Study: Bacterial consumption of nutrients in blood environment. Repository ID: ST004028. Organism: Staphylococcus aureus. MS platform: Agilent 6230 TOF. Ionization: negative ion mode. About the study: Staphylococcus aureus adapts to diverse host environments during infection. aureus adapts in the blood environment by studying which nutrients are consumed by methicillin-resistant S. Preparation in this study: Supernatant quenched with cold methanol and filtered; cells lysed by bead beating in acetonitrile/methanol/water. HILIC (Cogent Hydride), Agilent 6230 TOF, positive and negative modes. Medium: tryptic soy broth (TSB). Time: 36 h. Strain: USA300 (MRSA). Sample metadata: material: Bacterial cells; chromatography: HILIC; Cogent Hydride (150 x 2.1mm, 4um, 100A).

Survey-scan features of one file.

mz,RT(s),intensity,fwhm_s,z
425.271,290,7.0e5,7,1
473.209,290,4.2e5,22,1
448.229,290,3.8e5,5,1
259.128,290,3.6e5,25,1
445.222,290,3.5e5,30,1
461.241,290,3.4e5,29,1
164.070,290,2.4e5,6,1
409.244,290,2.4e5,7,1
200.045,290,2.1e5,5,-
485.260,290,2.0e5,10,1
263.996,290,9.7e4,6,1
582.270,290,9.5e4,20,1
457.262,290,8.6e4,51,-
229.118,290,8.6e4,19,-
732.392,290,7.2e4,17,-
488.263,290,7.2e4,21,-
210.076,290,7.1e4,6,-
421.218,290,6.8e4,5,-
202.051,290,6.2e4,4,-
415.206,290,6.0e4,6,-
783.392,290,5.8e4,16,1
451.230,290,5.8e4,30,-
255.053,290,5.6e4,7,-
539.263,291,1.8e5,8,1
268.095,291,8.0e4,6,-
768.464,291,7.6e4,15,1
588.109,292,7.6e4,13,1
216.083,292,6.8e4,12,-
328.116,293,6.8e5,17,-
292.138,293,2.8e5,16,-
330.116,293,2.4e5,17,1
216.042,293,1.4e5,8,1
355.135,293,6.7e4,16,-
545.282,294,2.8e5,5,1
429.234,294,2.5e5,6,-
471.279,294,2.0e5,5,-
383.121,294,1.4e5,5,-
247.093,294,7.8e4,6,-
601.250,294,7.4e4,4,-
443.249,294,6.1e4,17,-
962.544,294,5.6e4,6,1
423.108,295,1.7e5,13,-
749.350,295,1.4e5,19,1
344.180,295,1.2e5,16,-
424.117,295,7.0e4,6,-
507.249,295,5.8e4,8,1
622.303,295,5.4e4,5,-
132.029,296,1.4e6,6,1
525.247,296,9.4e5,5,1
134.865,296,2.3e5,5,-
132.866,296,2.1e5,5,-
136.863,296,8.3e4,5,-
552.270,296,6.7e4,6,-
379.168,296,6.0e4,13,-
603.263,296,5.6e4,7,-
669.398,297,1.5e6,15,1
705.373,297,1.9e5,16,1
634.327,297,1.9e5,20,1
435.231,297,5.7e4,9,-
471.264,298,5.8e4,5,-
375.145,298,5.6e4,5,-
173.011,299,1.3e6,8,1
137.034,299,1.1e6,9,1
251.027,299,8.5e5,9,1
466.088,299,6.8e5,6,1
183.040,299,5.1e5,9,-
200.030,299,3.6e5,9,1
328.044,299,3.4e5,7,1
93.045,299,5.6e4,9,-
389.167,299,5.6e4,8,-
231.098,299,5.3e4,10,-
621.195,300,6.8e4,6,1
633.324,301,4.9e5,21,-
553.230,301,4.7e5,7,1
346.074,301,7.0e4,10,-
592.125,301,7.0e4,6,1
388.172,302,2.2e5,17,-
299.046,302,2.2e5,7,1
425.253,302,2.1e5,7,-
286.087,302,9.2e4,6,-
453.197,302,8.8e4,8,-
284.088,302,7.4e4,7,-
420.130,302,6.8e4,8,-
311.047,302,5.3e4,9,-
263.069,303,6.3e5,6,1
576.238,303,1.5e5,8,1
406.137,303,1.0e5,17,-
620.306,303,8.1e4,11,1
426.247,303,7.9e4,6,-
462.220,303,7.3e4,4,-
457.255,303,5.8e4,7,-
146.045,304,9.4e5,9,1
517.214,304,3.0e5,6,-
459.228,304,2.5e5,10,1
360.143,304,2.3e5,5,1
374.156,304,1.9e5,22,-
409.092,304,1.2e5,6,-
391.203,304,8.2e4,21,1
495.208,304,6.3e4,10,1
439.199,304,5.7e4,7,-
455.237,304,5.4e4,14,-
602.282,305,2.8e5,5,1
756.394,305,1.9e5,5,1
421.189,305,1.5e5,4,1
545.280,305,1.4e5,7,1
463.153,305,1.4e5,3,-
170.022,305,1.3e5,5,-
556.312,305,1.2e5,9,1
618.264,305,1.1e5,3,-
419.205,305,1.1e5,5,-
346.157,305,1.1e5,5,-
275.087,305,1.0e5,4,-
544.257,305,9.7e4,4,-
523.216,305,8.5e4,5,1
393.187,305,6.4e4,9,-
423.197,305,6.0e4,6,-
530.283,305,5.9e4,5,-
316.151,305,5.9e4,13,-
332.145,306,2.0e5,5,1
657.327,306,9.7e4,3,-
643.316,306,9.2e4,6,1
342.165,306,6.2e4,5,-
302.134,306,5.8e4,6,1
448.225,306,5.7e4,6,-
560.275,308,6.8e5,7,1
865.518,308,8.8e4,6,1
437.274,308,7.2e4,7,1
383.229,309,4.5e5,6,1
528.282,309,2.1e5,5,1
248.039,309,1.6e5,7,-
397.244,309,8.1e4,6,1
294.131,309,6.9e4,4,-
134.046,310,6.5e5,4,1
180.051,310,4.5e5,4,-
159.076,310,2.1e5,5,1
214.032,312,7.2e4,6,-
236.014,312,6.8e4,5,-
304.001,312,6.1e4,6,1
159.076,317,1.4e5,5,1
295.051,317,1.2e5,4,-
363.038,317,7.0e4,5,1
248.959,320,1.2e6,8,1
180.972,320,9.3e5,9,1
316.947,320,8.9e5,7,1
384.934,320,6.6e5,7,1
452.922,320,3.9e5,7,1
520.909,320,3.2e5,10,1
588.896,320,2.4e5,46,1
184.058,320,1.5e5,6,1
656.884,320,1.5e5,65,1
252.045,320,8.1e4,6,-
456.008,320,7.8e4,5,1
591.982,320,7.5e4,4,1
320.033,320,7.3e4,5,1
388.020,320,7.3e4,5,1
659.970,320,6.1e4,5,1
116.070,320,6.0e4,6,1
727.957,320,5.4e4,5,1
523.995,320,5.4e4,5,1
724.871,323,1.1e5,61,-
792.859,323,8.6e4,53,1
860.846,324,6.1e4,48,1
549.166,329,1.3e5,12,1
170.042,340,9.6e4,11,1
238.028,340,5.4e4,11,1
156.026,369,1.3e5,22,-
224.014,369,8.3e4,23,-
112.039,377,8.2e4,68,-
135.970,379,1.2e5,70,-
132.922,387,1.0e5,77,1
144.922,388,1.7e5,53,-
723.501,395,2.8e5,17,1
713.472,395,2.4e5,17,1
791.488,396,1.8e5,17,1
387.148,421,1.1e5,6,1
319.161,422,2.3e5,6,1
128.958,427,3.5e5,103,-
212.919,430,5.7e4,91,-
711.219,450,1.1e5,9,1
795.180,451,7.0e4,11,1
196.071,460,1.7e5,13,1
966.000,485,4.9e5,218,-
967.003,494,1.1e5,216,-
216.933,496,5.5e4,68,-
196.945,503,8.9e4,124,-
173.092,515,3.0e5,15,1
241.079,515,5.4e4,18,-
949.669,520,1.6e5,14,1
1017.657,520,9.2e4,14,1
939.640,521,1.2e5,14,1
264.933,523,8.2e4,106,1
298.150,524,1.1e5,39,-
366.138,526,6.7e4,54,1
119.035,538,1.6e5,109,-
279.108,541,1.5e5,40,1
180.971,544,1.5e5,55,-
112.039,544,7.2e4,102,-
728.343,547,5.6e4,11,1
403.182,549,1.6e5,15,1
499.251,551,5.3e4,11,1
